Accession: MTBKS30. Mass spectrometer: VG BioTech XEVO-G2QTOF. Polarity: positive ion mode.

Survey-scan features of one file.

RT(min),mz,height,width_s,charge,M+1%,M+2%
1.65,128.952,2.1e2,4,-,-,-
1.65,263.957,3.0e2,5,-,-,-
1.65,143.954,2.6e2,2,-,-,-
1.65,172.091,1.3e2,3,-,-,-
1.65,130.007,1.2e2,3,-,-,-
1.66,438.976,2.4e2,4,-,-,-
1.66,256.122,1.5e2,1,-,-,-
1.66,228.968,1.4e2,3,-,-,-
1.66,428.037,2.1e2,2,-,-,-
1.67,158.011,1.9e2,3,-,-,-
1.67,277.936,1.2e2,3,-,-,-
1.68,110.006,1.8e2,5,-,-,-
1.68,344.093,1.2e2,2,-,-,-
1.68,128.949,2.7e2,6,-,-,-
1.69,113.964,2.1e2,17,-,-,-
1.69,143.958,2.0e2,3,-,-,-
1.69,123.058,1.6e2,4,-,-,-
1.71,147.077,1.6e2,3,-,-,-
1.72,201.960,1.9e2,4,-,-,-
1.72,332.562,1.5e2,4,-,-,-
1.73,130.016,1.4e2,3,-,-,-
1.73,98.984,1.4e2,6,-,-,-
1.73,140.008,1.3e2,4,-,-,-
1.74,186.112,4.2e2,6,1,16,-
1.74,263.952,2.4e2,4,-,-,-
1.74,158.118,2.0e2,4,-,-,-
1.74,148.062,3.9e2,5,-,-,-
1.74,277.070,3.2e2,5,-,-,-
1.74,158.001,2.2e2,5,-,-,-
1.74,228.029,2.0e2,2,-,-,-
1.74,111.018,1.6e2,2,-,-,-
1.74,261.935,1.6e2,3,-,-,-
1.74,191.080,1.3e2,3,-,-,-
1.75,147.027,4.1e2,8,-,-,-
1.75,228.025,2.5e2,3,-,-,-
1.75,277.030,3.2e2,8,-,-,-
1.75,213.980,2.4e2,5,-,-,-
1.75,127.039,1.9e2,4,-,-,-
1.75,123.045,1.9e2,6,-,-,-
1.75,242.624,1.7e2,4,-,-,-
1.75,217.950,1.5e2,2,-,-,-
1.75,130.022,1.4e2,2,-,-,-
1.76,230.987,4.3e2,6,-,-,-
1.76,251.640,2.7e2,4,-,-,-
1.76,166.084,2.7e2,4,-,-,-
1.76,189.955,1.5e2,7,-,-,-
1.76,166.054,1.3e2,5,-,-,-
1.76,381.083,1.3e2,5,-,-,-
1.77,319.986,3.8e2,6,-,-,-
1.77,230.984,3.3e2,6,-,-,-
1.77,289.974,2.9e2,7,-,-,-
1.77,184.985,1.6e2,3,-,-,-
1.78,175.088,2.9e2,4,-,-,-
1.78,227.137,1.5e2,4,-,-,-
1.78,320.989,1.5e2,3,-,-,-
1.79,175.084,2.0e2,5,-,-,-
1.79,119.050,1.5e2,4,-,-,-
1.79,242.144,1.4e2,7,-,-,-
1.80,181.095,1.8e2,3,-,-,-
1.80,85.028,1.7e2,6,-,-,-
1.80,364.119,1.2e2,6,-,-,-
1.81,305.064,2.2e2,6,-,-,-
1.81,87.100,2.0e2,4,-,-,-
1.82,393.979,1.5e2,9,-,-,-
1.82,103.039,1.3e2,7,-,-,-
1.85,456.187,2.1e2,6,-,-,-
1.86,136.062,3.6e2,2,-,-,-
1.86,335.944,1.3e2,7,-,-,-
1.87,98.984,1.6e2,2,-,-,-
1.88,176.039,2.8e2,6,-,-,-
1.88,182.982,2.0e2,8,-,-,-
1.88,308.203,1.4e2,6,-,-,-
1.89,157.016,2.0e2,6,-,-,-
1.89,184.132,1.8e2,5,-,-,-
1.89,171.993,1.6e2,8,-,-,-
1.89,318.121,1.5e2,6,-,-,-
1.90,241.154,3.0e2,10,-,-,-
1.90,176.033,1.9e2,3,-,-,-
1.91,141.959,4.1e2,2,-,-,-
1.91,158.005,2.2e2,2,-,-,-
1.91,145.049,1.3e2,2,-,-,-
1.92,182.985,2.4e2,15,-,-,-
1.92,110.020,1.7e2,9,-,-,-
1.92,127.040,1.5e2,2,-,-,-
1.92,335.077,1.2e2,2,-,-,-
1.92,258.646,1.2e2,3,-,-,-
1.92,140.108,3.2e2,2,-,-,-
1.92,186.957,2.4e2,5,-,-,-
1.92,169.977,2.2e2,5,-,-,-
1.92,241.159,1.9e2,2,-,-,-
1.92,249.128,1.8e2,2,-,-,-
1.92,258.152,1.8e2,4,-,-,-
1.93,198.153,2.1e2,2,-,-,-
1.93,148.063,1.6e2,4,-,-,-
1.94,141.957,4.0e2,1,-,-,-
1.94,259.074,2.3e2,9,-,-,-
1.94,341.136,2.0e2,4,-,-,-
1.94,242.983,1.7e2,3,-,-,-
1.94,158.001,2.8e2,8,-,-,-
1.94,267.101,1.2e2,3,-,-,-
1.94,335.072,1.3e2,2,-,-,-
1.95,249.120,3.1e2,5,-,-,-
1.95,474.108,1.7e2,2,-,-,-
1.96,142.120,2.9e2,1,-,-,-
1.96,258.145,1.4e2,4,-,-,-
1.96,291.080,3.8e2,2,-,-,-
1.96,201.956,1.2e2,1,-,-,-
1.96,147.076,1.2e2,2,-,-,-
1.96,154.965,1.2e2,2,-,-,-
1.96,151.034,1.2e2,1,-,-,-
1.97,128.951,4.0e2,10,-,-,-
1.97,116.054,2.2e2,2,-,-,-
1.97,291.084,2.8e2,3,-,-,-
1.97,147.030,2.0e2,12,-,-,-
1.97,257.111,1.3e2,1,-,-,-
1.97,145.047,1.3e2,1,-,-,-
1.97,89.506,1.3e2,3,-,-,-
1.98,120.078,2.3e2,3,-,-,-
1.98,244.156,3.4e2,4,-,-,-
1.98,326.140,3.0e2,4,-,-,-
1.98,148.060,2.2e2,4,-,-,-
1.98,156.965,1.3e2,4,-,-,-
2.01,171.993,2.2e2,2,-,-,-
2.01,150.054,1.8e2,4,-,-,-
2.01,110.020,2.5e2,6,-,-,-
2.01,114.054,2.1e2,3,-,-,-
2.01,147.074,1.9e2,5,-,-,-
2.01,184.987,1.7e2,4,-,-,-
2.02,197.080,1.9e2,3,-,-,-
2.02,146.165,1.4e2,4,-,-,-
2.02,121.068,1.4e2,5,-,-,-
2.02,123.045,1.3e2,4,-,-,-
2.02,139.000,4.0e2,4,-,-,-
2.02,130.006,1.9e2,2,-,-,-
2.02,201.953,1.4e2,1,-,-,-
2.02,199.987,1.4e2,4,-,-,-
2.02,114.973,1.3e2,5,-,-,-
2.02,182.987,2.8e2,6,-,-,-
2.02,335.946,1.2e2,4,-,-,-
2.03,157.008,1.8e2,4,-,-,-
2.03,168.099,1.8e2,1,-,-,-
2.03,230.102,1.2e2,1,-,-,-
2.03,249.131,1.2e2,4,-,-,-
2.03,158.004,4.3e2,7,-,-,-
2.03,125.065,3.5e2,7,-,-,-
2.03,251.134,1.7e2,2,-,-,-
2.03,335.939,1.8e2,2,-,-,-
2.04,171.994,2.0e2,2,-,-,-
2.05,307.076,1.8e2,2,-,-,-
2.05,209.097,1.3e2,2,-,-,-
2.05,159.966,1.2e2,4,-,-,-
2.05,145.046,1.2e2,3,-,-,-
2.05,476.136,3.2e2,2,-,-,-
2.05,371.144,1.9e2,4,-,-,-
2.05,438.180,1.8e2,3,-,-,-
2.05,474.101,1.7e2,2,-,-,-
2.05,147.930,1.6e2,3,-,-,-
2.05,353.134,1.2e2,2,-,-,-
2.06,186.955,2.4e2,4,-,-,-
2.06,308.197,2.8e2,4,-,-,-
2.06,477.116,1.8e2,1,-,-,-
2.07,127.038,2.0e2,2,-,-,-
2.07,232.092,1.9e2,3,-,-,-
2.07,199.989,1.4e2,2,-,-,-
2.07,153.042,2.4e2,2,-,-,-
2.07,148.062,1.9e2,5,-,-,-
2.07,318.041,1.4e2,4,-,-,-
2.07,253.126,1.3e2,2,-,-,-
2.08,139.002,3.2e2,2,-,-,-
2.08,169.977,2.7e2,3,-,-,-
2.08,122.027,1.2e2,2,-,-,-
2.08,186.959,2.7e2,3,-,-,-
2.08,120.081,2.6e2,5,-,-,-
2.08,292.047,1.9e2,6,-,-,-
2.09,182.984,3.1e2,3,-,-,-
2.09,147.079,1.5e2,3,-,-,-
2.10,249.121,2.1e2,4,-,-,-
2.10,307.081,2.0e2,3,-,-,-
2.10,242.984,1.9e2,3,-,-,-
2.10,112.017,1.4e2,3,-,-,-
2.10,114.057,1.3e2,3,-,-,-
2.10,210.074,2.6e2,2,-,-,-
2.10,130.048,2.1e2,3,-,-,-
2.10,438.175,1.7e2,2,-,-,-
2.11,308.192,1.9e2,4,-,-,-
2.11,310.189,1.9e2,1,-,-,-
2.11,141.958,4.2e2,4,-,-,-
2.11,111.019,3.2e2,6,-,-,-
2.11,606.217,3.0e2,4,-,-,-
2.11,281.113,2.3e2,6,-,-,-
2.11,130.010,1.9e2,2,-,-,-
2.11,148.059,1.7e2,2,-,-,-
2.12,143.034,1.2e2,2,-,-,-
2.13,341.130,3.0e2,4,-,-,-
2.13,199.990,1.3e2,2,-,-,-
2.14,88.113,3.5e2,5,-,-,-
2.14,467.043,1.8e2,2,-,-,-
2.14,186.957,3.8e2,5,-,-,-
2.15,127.070,4.2e2,5,-,-,-
2.15,409.059,1.4e2,3,-,-,-
2.17,426.014,2.1e2,7,-,-,-
2.17,139.037,2.0e2,6,-,-,-
2.17,308.093,1.8e2,5,-,-,-
2.17,468.046,1.6e2,4,-,-,-
2.17,350.102,1.5e2,3,-,-,-
2.17,150.072,1.2e2,3,-,-,-
2.18,193.071,3.7e2,8,-,-,-
2.18,467.059,2.9e2,4,-,-,-
2.18,353.087,2.2e2,6,-,-,-
2.18,426.032,1.9e2,4,-,-,-
2.18,371.094,1.8e2,5,-,-,-
2.18,148.064,1.6e2,11,-,-,-
2.18,370.243,1.2e2,3,-,-,-
2.20,128.949,3.7e2,4,-,-,-
2.20,202.953,2.7e2,3,-,-,-
2.20,157.049,1.7e2,2,-,-,-
2.20,159.965,1.2e2,2,-,-,-
2.21,153.138,1.3e2,6,-,-,-
2.22,501.272,3.8e2,2,-,-,-
2.22,394.044,3.5e2,3,-,-,-
2.22,322.210,2.7e2,2,-,-,-
2.22,178.050,2.3e2,3,-,-,-
2.23,427.209,2.9e2,2,-,-,-
2.23,265.115,1.5e2,3,-,-,-
2.23,153.123,1.4e2,2,-,-,-
2.23,147.065,1.3e2,6,-,-,-
2.24,138.053,3.9e2,4,-,-,-
2.24,111.022,1.8e2,2,-,-,-
2.26,128.948,3.7e2,5,-,-,-
2.26,398.179,3.3e2,5,-,-,-
2.27,103.053,4.0e2,4,-,-,-
2.27,538.196,3.4e2,4,-,-,-
2.27,138.093,3.2e2,4,-,-,-
2.27,121.065,2.1e2,4,-,-,-
2.27,171.995,2.0e2,6,-,-,-
2.28,209.090,3.6e2,4,-,-,-
2.28,107.048,2.0e2,4,-,-,-
2.28,96.962,1.4e2,4,-,-,-
2.31,158.069,2.4e2,4,-,-,-
2.31,149.930,1.6e2,3,-,-,-
2.31,168.070,1.3e2,4,-,-,-
2.32,135.067,2.2e2,5,-,-,-
2.32,192.062,2.2e2,3,-,-,-
2.33,202.947,2.9e2,7,-,-,-
2.33,249.119,1.2e2,2,-,-,-
2.34,156.102,1.8e2,3,-,-,-
2.34,154.989,1.8e2,8,-,-,-
2.34,184.979,1.2e2,7,-,-,-
2.35,605.245,3.2e2,2,-,-,-
2.35,158.007,2.9e2,3,-,-,-
2.35,130.050,2.6e2,12,-,-,-
2.35,188.036,1.7e2,3,-,-,-
2.35,125.063,1.6e2,4,-,-,-
2.35,603.226,1.3e2,3,-,-,-
2.36,111.984,1.3e2,4,-,-,-
2.36,182.081,1.3e2,3,-,-,-
2.37,359.095,2.1e2,3,-,-,-
2.37,139.000,2.0e2,7,-,-,-
2.38,171.991,2.5e2,8,-,-,-
2.38,186.961,2.5e2,2,-,-,-
2.38,484.201,1.2e2,3,-,-,-
2.38,590.235,1.2e2,2,-,-,-
2.39,619.255,3.8e2,3,1,38,-
2.39,221.093,3.0e2,2,-,-,-
2.39,111.020,3.0e2,4,-,-,-
2.40,619.244,3.2e2,5,-,-,-
2.40,175.063,1.7e2,3,-,-,-
2.40,411.061,1.6e2,5,-,-,-
2.40,111.008,1.2e2,3,-,-,-
2.40,111.044,1.2e2,2,-,-,-
2.40,202.950,4.1e2,12,-,-,-
2.40,171.065,3.0e2,5,-,-,-
2.40,171.995,2.3e2,6,-,-,-
2.40,258.071,2.0e2,2,-,-,-
2.40,130.008,2.0e2,3,-,-,-
2.42,182.985,3.5e2,9,-,-,-
2.42,139.038,2.3e2,4,-,-,-
2.42,184.097,1.5e2,4,-,-,-
2.42,283.127,2.4e2,5,-,-,-
2.42,158.079,2.0e2,7,-,-,-
2.46,373.111,2.9e2,8,-,-,-
2.46,126.074,2.3e2,4,-,-,-
2.46,371.094,1.7e2,7,-,-,-
2.47,606.251,2.0e2,4,-,-,-
2.47,151.038,1.6e2,4,-,-,-
2.47,175.060,1.5e2,5,-,-,-
2.47,143.042,1.3e2,6,-,-,-
2.47,153.054,1.3e2,7,-,-,-
2.48,157.050,2.6e2,6,-,-,-
2.48,193.071,2.2e2,8,-,-,-
2.48,112.017,1.5e2,4,-,-,-
2.48,115.085,2.3e2,7,-,-,-
2.48,156.966,1.9e2,8,-,-,-
2.48,337.098,1.6e2,6,-,-,-
2.50,115.076,1.7e2,9,-,-,-
2.51,186.956,3.8e2,16,-,-,-
2.51,129.018,3.6e2,3,-,-,-
2.51,249.120,2.2e2,3,-,-,-
2.51,158.082,1.8e2,6,-,-,-
2.51,148.060,1.6e2,5,-,-,-
2.52,159.967,1.4e2,2,-,-,-
2.53,220.115,1.7e2,2,-,-,-
2.53,202.953,3.5e2,4,-,-,-
2.55,234.107,1.6e2,2,-,-,-
2.55,137.060,2.5e2,5,-,-,-
2.55,113.962,2.3e2,9,-,-,-
2.55,151.037,1.5e2,2,-,-,-
2.55,149.932,1.4e2,6,-,-,-
2.55,413.083,1.4e2,4,-,-,-
2.56,153.054,3.4e2,5,-,-,-
2.56,184.986,1.7e2,9,-,-,-
2.56,112.018,1.4e2,7,-,-,-
2.57,139.037,3.5e2,4,-,-,-
2.57,135.102,2.4e2,4,-,-,-
2.57,213.076,1.7e2,4,-,-,-
2.57,179.030,1.2e2,5,-,-,-
2.57,139.001,1.8e2,5,-,-,-
2.57,154.995,1.6e2,4,-,-,-
2.57,308.094,1.5e2,5,-,-,-
2.57,195.067,1.3e2,5,-,-,-
2.60,342.211,3.4e2,5,-,-,-
2.60,171.992,3.2e2,5,-,-,-
2.60,335.104,2.6e2,4,1,37,-
2.60,207.064,3.9e2,4,-,-,-
2.61,984.358,3.3e2,2,-,-,-
2.61,484.205,3.1e2,3,1,41,-
2.61,146.118,2.9e2,3,-,-,-
2.61,143.038,1.4e2,5,-,-,-
2.62,646.247,3.7e2,2,-,-,-
2.62,852.309,2.4e2,4,-,-,-
2.62,355.100,2.2e2,4,-,-,-
2.62,1014.383,1.9e2,3,-,-,-
2.62,484.193,2.7e2,2,-,-,-
2.62,229.158,1.6e2,1,-,-,-
2.62,709.219,1.4e2,1,-,-,-
2.62,154.987,1.3e2,8,-,-,-
2.62,308.086,1.2e2,3,-,-,-
2.62,111.019,4.1e2,1,-,-,-
2.62,984.331,1.6e2,3,-,-,-
2.63,1014.350,2.4e2,5,1,86,-
2.63,484.216,1.9e2,3,-,-,-
2.63,474.103,1.8e2,3,-,-,-
2.63,519.156,2.5e2,3,-,-,-
2.63,169.087,2.1e2,1,-,-,-
2.63,193.073,1.8e2,3,-,-,-
2.63,102.011,1.2e2,9,-,-,-
2.64,166.089,1.7e2,2,-,-,-
2.64,589.244,1.6e2,3,-,-,-
2.64,182.961,1.4e2,6,-,-,-
2.64,115.075,2.0e2,2,-,-,-
2.64,147.078,1.6e2,1,-,-,-
2.64,519.130,1.5e2,4,-,-,-
2.65,154.991,1.8e2,30,-,-,-
2.66,113.965,1.8e2,6,-,-,-
2.66,169.084,1.6e2,8,-,-,-
2.66,737.163,1.2e2,7,-,-,-
2.67,454.167,2.6e2,5,-,-,-
2.67,735.666,2.6e2,7,-,-,-
2.67,164.039,2.4e2,3,-,-,-
2.67,137.058,1.9e2,5,-,-,-
2.67,531.120,1.6e2,8,-,-,-
2.67,455.162,1.4e2,3,-,-,-
2.67,1415.351,1.3e2,6,-,-,-
2.68,804.134,3.4e2,8,1,35,-
2.68,735.654,3.4e2,8,2,125,-
2.68,973.343,2.6e2,3,-,-,-
2.68,801.125,2.4e2,7,-,-,-
2.69,745.143,2.6e2,6,-,-,-
2.69,518.149,2.1e2,6,-,-,-
2.71,723.181,2.6e2,6,-,-,-
2.71,659.158,1.4e2,6,-,-,-
2.74,169.974,2.1e2,8,-,-,-
2.74,199.989,1.7e2,5,-,-,-
2.74,531.100,1.3e2,8,-,-,-
2.74,111.986,1.3e2,10,-,-,-
2.75,726.226,4.0e2,7,-,-,-
2.75,747.172,3.4e2,7,-,-,-
2.75,619.260,1.8e2,11,1,50,-
2.75,589.241,1.8e2,5,-,-,-
2.75,448.190,1.4e2,6,-,-,-
2.76,727.218,3.0e2,7,-,-,-
2.76,394.590,2.0e2,5,-,-,-
2.77,518.134,3.8e2,6,-,-,-
2.77,809.104,1.4e2,7,-,-,-
2.78,711.190,2.6e2,3,-,-,-
2.78,110.022,2.5e2,11,-,-,-
2.78,762.114,2.4e2,7,1,61,-
2.78,728.211,2.0e2,3,-,-,-
2.78,661.167,1.8e2,8,-,-,-
2.78,242.174,1.8e2,3,-,-,-
2.78,724.164,1.3e2,5,-,-,-
2.79,705.147,1.8e2,6,-,-,-
2.79,519.144,1.3e2,3,-,-,-
2.80,111.020,2.2e2,14,-,-,-
2.80,266.152,1.9e2,3,-,-,-
2.80,443.226,1.3e2,3,-,-,-
2.81,110.019,4.1e2,10,-,-,-
2.81,141.959,2.8e2,4,-,-,-
2.81,159.089,2.1e2,4,-,-,-
2.82,660.165,3.5e2,10,-,-,-
